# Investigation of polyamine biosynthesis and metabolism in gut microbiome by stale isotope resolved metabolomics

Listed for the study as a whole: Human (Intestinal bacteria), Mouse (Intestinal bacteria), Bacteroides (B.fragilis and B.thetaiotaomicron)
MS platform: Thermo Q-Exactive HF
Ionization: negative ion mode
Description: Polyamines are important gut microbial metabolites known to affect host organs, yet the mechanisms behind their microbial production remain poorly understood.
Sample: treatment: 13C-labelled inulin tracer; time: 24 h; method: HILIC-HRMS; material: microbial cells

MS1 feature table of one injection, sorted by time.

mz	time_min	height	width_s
68.9936	1.73	1.4e6	4
555.4373	1.73	7.7e5	14
59.0118	1.73	7.5e5	3
277.2148	1.73	7.1e5	15
559.4691	1.73	5.7e5	15
417.3339	1.73	4.8e5	11
442.3336	1.73	4.6e5	9
473.2784	1.75	2.8e6	13
165.0384	1.75	1.0e6	3
558.4562	1.75	8.3e5	15
434.3362	1.75	5.3e5	14
509.4529	1.75	4.6e5	15
61.9863	1.76	2.4e6	3
101.0584	1.76	1.4e6	7
59.0118	1.76	8.2e5	3
254.2230	1.76	4.7e5	13
61.9863	1.79	2.2e6	2
68.9936	1.79	1.3e6	3
573.4477	1.80	4.8e5	13
61.9863	1.83	1.5e6	1
165.0383	1.84	1.6e6	7
68.9936	1.84	1.5e6	1
115.0740	1.84	1.5e6	10
255.2197	1.85	5.2e5	14
810.5433	1.85	4.7e5	10
311.1659	1.87	1.4e6	13
325.1814	1.87	1.1e6	15
535.3960	1.87	1.0e6	7
489.3544	1.87	8.7e5	9
507.3646	1.87	8.4e5	4
341.2666	1.87	8.1e5	14
339.1967	1.87	5.4e5	15
509.3809	1.87	5.1e5	4
517.3854	1.87	5.1e5	12
61.9863	1.92	2.8e6	5
101.0584	1.92	2.1e6	7
115.0740	1.92	1.8e6	4
61.0035	1.92	5.2e5	2
271.2254	1.92	2.3e6	13
279.2305	1.92	1.5e6	16
265.1454	1.92	9.6e5	13
267.1488	1.92	8.3e5	8
255.2446	1.92	5.6e5	14
533.3803	1.92	5.5e5	11
250.2451	1.92	5.5e5	10
255.2416	1.92	4.6e5	7
269.1287	1.93	1.2e6	10
414.2097	1.93	7.1e5	9
297.2408	1.93	7.0e5	12
227.1991	1.95	6.6e6	10
61.9863	1.95	4.2e6	2
65.0124	1.95	3.5e6	21
68.9936	1.95	2.2e6	6
101.0584	1.95	2.2e6	3
247.2350	1.95	1.6e6	13
59.0118	1.95	9.6e5	18
219.2036	1.95	6.1e5	9
93.0322	1.95	5.8e5	26
213.1834	1.95	5.2e5	9
241.2148	1.95	5.1e6	11
309.1680	1.95	2.6e6	9
251.2484	1.95	1.2e6	11
245.2282	1.95	7.7e5	11
248.2383	1.95	6.9e5	13
297.1503	1.95	5.9e5	13
269.2461	1.95	5.0e5	16
281.2461	1.96	3.9e6	15
199.1678	1.96	3.6e6	9
249.2417	1.96	2.1e6	10
298.2361	1.96	1.8e6	14
253.2149	1.96	1.5e6	9
326.2672	1.96	9.0e5	15
299.2564	1.96	7.7e5	13
293.1731	1.96	6.4e5	8
269.2098	1.96	6.1e5	8
423.2305	1.96	5.6e5	12
221.2103	1.96	4.8e5	8
68.9936	1.98	1.2e6	2
239.1263	1.98	6.7e5	9
275.1465	1.98	6.1e5	10
165.0383	1.99	2.2e6	8
269.1370	1.99	1.0e6	8
356.2524	2.02	9.4e5	7
373.2716	2.02	6.5e5	10
253.1421	2.02	7.4e6	6
171.1365	2.02	1.9e6	10
342.2368	2.02	1.6e6	6
209.1522	2.02	1.5e6	7
101.0584	2.02	1.3e6	2
418.2927	2.02	8.1e5	7
285.2681	2.02	5.7e5	16
61.9863	2.04	2.0e6	6
375.2872	2.05	3.3e6	7
237.6359	2.05	8.3e5	6
374.2070	2.05	6.9e5	6
560.8018	2.06	1.2e6	6
650.3830	2.06	9.1e5	5
239.0572	2.07	1.5e7	6
165.0384	2.07	3.2e6	5
223.0259	2.07	2.7e6	6
157.1209	2.07	2.5e6	6
240.0560	2.07	1.9e6	5
328.2214	2.07	9.1e5	4
389.2665	2.07	8.2e5	5
211.1315	2.07	8.2e5	6
489.2680	2.07	8.0e5	5
236.0761	2.07	7.4e5	4
360.1931	2.07	5.9e5	6
202.0883	2.07	4.5e5	4
277.1533	2.08	3.4e6	4
391.2822	2.08	1.6e6	4
143.1053	2.08	1.4e6	5
314.2060	2.08	1.3e6	4
561.3033	2.08	8.3e5	6
377.6902	2.08	7.3e5	3
348.1901	2.08	4.7e5	4
344.2160	2.08	4.5e5	4
101.0585	2.08	7.9e6	2
327.1227	2.08	1.1e6	3
305.6381	2.08	8.9e5	3
409.2059	2.08	6.5e5	4
229.1533	2.09	7.6e6	6
243.1690	2.09	7.6e6	4
201.1220	2.09	4.6e6	6
217.1169	2.09	3.7e6	7
231.1326	2.09	3.2e6	6
115.0741	2.09	2.5e6	10
259.1276	2.09	2.3e6	6
215.1377	2.09	1.9e6	6
226.0935	2.09	1.9e6	3
244.1279	2.09	1.8e6	6
227.1013	2.09	1.8e6	7
330.2006	2.09	1.7e6	6
258.1436	2.09	1.6e6	6
241.1169	2.09	1.5e6	7
263.1377	2.09	1.4e6	6
278.6330	2.09	1.3e6	3
225.0856	2.09	1.1e6	6
286.1748	2.09	1.1e6	7
316.1850	2.09	1.1e6	7
300.1902	2.09	1.1e6	7
288.1541	2.09	1.1e6	7
386.6589	2.09	1.0e6	3
236.0978	2.09	1.0e6	3
314.6432	2.09	9.7e5	3
383.2268	2.09	9.6e5	4
343.1957	2.09	8.8e5	6
329.1801	2.09	8.0e5	6
103.0652	2.09	7.6e5	2
293.1482	2.09	7.6e5	7
274.1095	2.09	7.2e5	3
318.1642	2.09	6.9e5	7
247.1098	2.09	6.9e5	6
374.1688	2.09	6.7e5	3
249.0962	2.09	6.4e5	3
272.1593	2.09	6.1e5	6
316.1486	2.09	6.1e5	3
473.2036	2.09	6.0e5	6
129.0897	2.09	6.0e5	7
302.1696	2.09	5.9e5	7
336.1281	2.09	5.7e5	3
376.1828	2.09	5.6e5	3
330.1642	2.09	5.4e5	4
371.2269	2.09	5.3e5	4
315.1648	2.09	5.3e5	4
274.1385	2.09	5.2e5	7
242.1738	2.09	5.2e5	4
99.0065	2.09	5.0e5	3
220.0935	2.09	4.9e5	2
358.1953	2.09	4.8e5	7
528.2785	2.09	4.8e5	4
287.6113	2.09	4.8e5	3
206.0468	2.09	4.7e5	6
346.1590	2.09	4.7e5	4
344.1798	2.09	4.7e5	6
340.6824	2.09	4.6e5	3
560.2706	2.09	4.5e5	4
342.1639	2.09	4.5e5	4
285.1237	2.09	4.5e5	4
87.0429	2.10	4.7e6	3
187.1063	2.10	3.8e6	6
227.1376	2.10	1.3e6	6
171.1002	2.10	9.2e5	6
453.1953	2.10	8.6e5	4
345.1748	2.10	8.3e5	7
357.2114	2.10	7.3e5	7
208.0535	2.10	6.8e5	6
213.1220	2.10	6.2e5	7
364.1845	2.10	5.4e5	3
489.2315	2.10	5.1e5	4
89.0496	2.12	2.1e6	3
103.0651	2.15	6.0e5	3
105.0719	2.15	4.9e5	3
131.0689	2.15	1.3e6	6
245.1118	2.15	9.3e5	7
129.0533	2.15	8.5e5	7
87.0429	2.16	1.1e7	2
149.0583	2.16	3.7e6	8
199.0699	2.16	1.1e6	8
277.0839	2.16	1.0e6	8
102.0618	2.16	9.3e5	3
202.0696	2.16	9.1e5	10
90.0529	2.16	8.6e5	7
203.1012	2.16	6.6e5	8
173.0906	2.16	6.3e5	8
89.0495	2.17	5.5e6	6
91.0562	2.17	4.1e6	5
128.0329	2.17	3.9e6	2
65.0124	2.17	1.6e6	4
91.0198	2.17	1.4e6	3
87.0428	2.19	1.0e7	5
91.0198	2.20	1.8e6	1
61.9863	2.20	1.1e6	5
166.9911	2.21	2.1e7	5
128.0329	2.21	1.2e7	3
212.0328	2.21	1.5e6	12
75.0340	2.21	2.4e6	3
73.0273	2.22	3.6e6	2
132.0100	2.22	9.4e5	2
89.0494	2.23	4.1e6	1
91.0562	2.23	3.2e6	6
59.0118	2.23	6.2e5	2
61.9863	2.24	1.5e6	3
129.0362	2.24	7.4e5	3
76.0373	2.25	9.7e5	2
73.0273	2.25	5.8e6	1
75.0340	2.25	4.7e6	2
61.9862	2.25	1.4e6	1
68.9936	2.26	6.7e5	5
62.9952	2.27	9.0e5	6
90.0529	2.27	5.7e5	6
91.0530	2.27	5.0e5	9
87.0428	2.27	8.2e6	5
73.0273	2.27	7.5e6	2
91.0197	2.27	3.3e6	11
61.9862	2.27	2.4e6	4
115.0740	2.27	1.4e6	7
84.0068	2.27	6.9e5	16
128.0328	2.28	1.8e7	12
183.0637	2.28	1.3e6	12
188.0295	2.29	6.0e5	10
91.0563	2.31	1.8e6	3
143.1052	2.31	6.1e5	14
73.0273	2.32	8.0e6	3
75.0339	2.32	6.5e6	4
190.0605	2.32	4.4e6	14
188.0538	2.32	2.8e6	14
89.0495	2.32	2.4e6	3
76.0373	2.32	1.8e6	1
65.0124	2.32	1.4e6	10
93.0322	2.32	5.3e5	12
132.0100	2.33	5.5e6	10
129.0362	2.33	1.1e6	8
89.0221	2.34	1.2e6	3
87.0428	2.35	4.4e6	1
76.0373	2.35	1.7e6	4
121.0270	2.35	8.3e5	11
61.9862	2.35	2.2e6	2
89.0495	2.35	1.7e6	3
73.0273	2.37	7.2e6	2
115.0740	2.37	1.4e6	2
59.0118	2.38	1.5e6	5
61.9862	2.38	3.0e6	2
61.9944	2.38	1.7e6	9
68.9936	2.38	1.3e6	2
93.0322	2.38	7.2e5	6
100.9832	2.38	5.8e5	15
75.0065	2.39	5.1e5	10
91.0197	2.40	4.3e6	3
73.0272	2.42	4.6e6	2
89.0221	2.42	3.0e6	5
176.0448	2.42	1.9e6	4
177.0482	2.42	1.0e6	4
165.0531	2.42	5.6e5	4
160.0048	2.42	5.6e5	11
59.0118	2.42	2.0e6	2
68.9935	2.42	9.7e5	4
76.0374	2.42	8.5e5	2
61.9862	2.44	3.0e6	4
89.0221	2.44	2.7e6	1
91.0197	2.44	2.5e6	1
59.0118	2.44	1.9e6	2
60.9911	2.47	1.8e7	1
61.9862	2.48	2.2e6	1
73.0272	2.48	1.8e6	1
59.0118	2.48	1.7e6	1
132.0099	2.48	1.4e6	4
115.0740	2.48	1.1e6	2
68.9935	2.48	8.2e5	1
84.0068	2.48	4.5e5	5
101.0584	2.50	2.9e6	2
61.9862	2.50	2.3e6	2
59.0118	2.50	2.3e6	5
87.0428	2.50	2.1e6	1
73.0273	2.50	2.1e6	2
75.0339	2.50	1.6e6	3
89.0495	2.50	7.5e5	2
164.0691	2.52	1.2e6	8
122.9377	2.52	5.4e5	5
89.0221	2.52	1.7e6	4
101.0584	2.54	1.9e6	1
75.0065	2.54	5.5e5	2
61.9862	2.54	2.1e6	2
73.0273	2.54	1.1e6	2
179.0549	2.56	2.4e6	17
128.0328	2.56	2.1e6	2
174.0382	2.56	1.2e6	15
178.0516	2.56	5.2e5	15
87.0428	2.56	1.7e6	1
122.9378	2.56	5.6e5	3
59.0118	2.57	1.8e6	5
75.0065	2.57	1.8e6	2
65.0124	2.57	1.6e6	2
89.0495	2.57	6.2e5	4
73.0273	2.57	9.8e5	2
89.0221	2.58	1.2e6	2
68.9935	2.58	1.1e6	3
143.1052	2.58	6.1e5	2
75.0065	2.62	6.8e6	3
61.9862	2.62	2.1e6	4
101.0584	2.63	3.5e6	8
87.0428	2.63	2.4e6	5
65.0124	2.63	2.3e6	6
68.9936	2.63	1.7e6	3
73.0273	2.63	1.6e6	4
89.0221	2.63	9.1e5	3
93.0322	2.63	8.3e5	8
89.0495	2.63	8.0e5	4
75.0065	2.64	1.3e7	2
75.0065	2.64	7.6e6	1
130.0849	2.65	6.2e6	31
297.0444	2.65	2.5e6	58
73.0273	2.65	1.0e6	3
121.0270	2.65	8.3e5	9
143.1052	2.65	7.9e5	17
59.0119	2.65	6.1e5	2
150.0567	2.65	5.1e5	8
61.9862	2.66	2.5e6	1
115.0740	2.66	1.6e6	11
75.0339	2.66	1.0e6	4
61.9862	2.68	2.2e6	2
115.0740	2.68	1.4e6	2
68.9936	2.68	1.3e6	4
93.0322	2.68	5.6e5	2
75.0065	2.71	1.0e7	2
128.0330	2.71	5.8e5	2
150.0568	2.71	4.6e5	6
73.0273	2.73	1.6e6	1
75.0065	2.73	1.9e7	1
91.0197	2.73	3.1e6	11
65.0124	2.73	2.2e6	4
128.0328	2.73	8.1e5	7
101.0584	2.74	3.3e6	7
61.9862	2.74	3.1e6	1
87.0428	2.74	2.0e6	3
68.9936	2.74	2.0e6	4
115.0740	2.74	1.6e6	8
100.9832	2.74	8.0e5	15
59.0118	2.74	7.6e5	4
121.0270	2.74	7.4e5	6
65.0124	2.76	1.9e6	4
73.0273	2.76	1.8e6	3
87.0428	2.79	1.3e6	3
61.9862	2.80	2.4e6	4
93.0322	2.80	6.1e5	5
62.9952	2.80	4.5e5	2
75.0065	2.81	1.5e7	1
128.0328	2.82	9.6e5	5
61.9862	2.83	3.5e6	4
59.0118	2.83	6.0e5	1
75.0066	2.83	1.6e7	1
73.0273	2.84	1.3e6	5
121.0270	2.84	7.6e5	4
62.9952	2.84	5.3e5	3
89.0495	2.85	4.8e5	2
165.0383	2.86	1.7e6	48
128.0328	2.86	1.2e6	4
91.0197	2.87	3.0e6	8
87.0428	2.87	2.1e6	3
115.0740	2.87	1.8e6	2
100.9832	2.87	9.3e5	6
59.0118	2.87	8.0e5	4
150.0568	2.87	4.7e5	6
61.9863	2.89	2.5e6	2
101.0584	2.91	4.2e6	7
65.0124	2.91	3.7e6	4
61.9862	2.91	3.7e6	1
68.9936	2.91	2.7e6	10
73.0273	2.91	2.0e6	5
115.0740	2.91	1.9e6	3
128.0328	2.91	1.4e6	4
100.9832	2.91	1.1e6	2
59.0118	2.91	9.4e5	2
132.0100	2.91	9.2e5	10
61.9944	2.91	7.4e5	3
89.0221	2.91	6.3e5	12
62.9952	2.91	5.9e5	3
150.0568	2.91	4.5e5	4
91.0197	2.93	2.1e6	4
87.0429	2.93	1.6e6	2
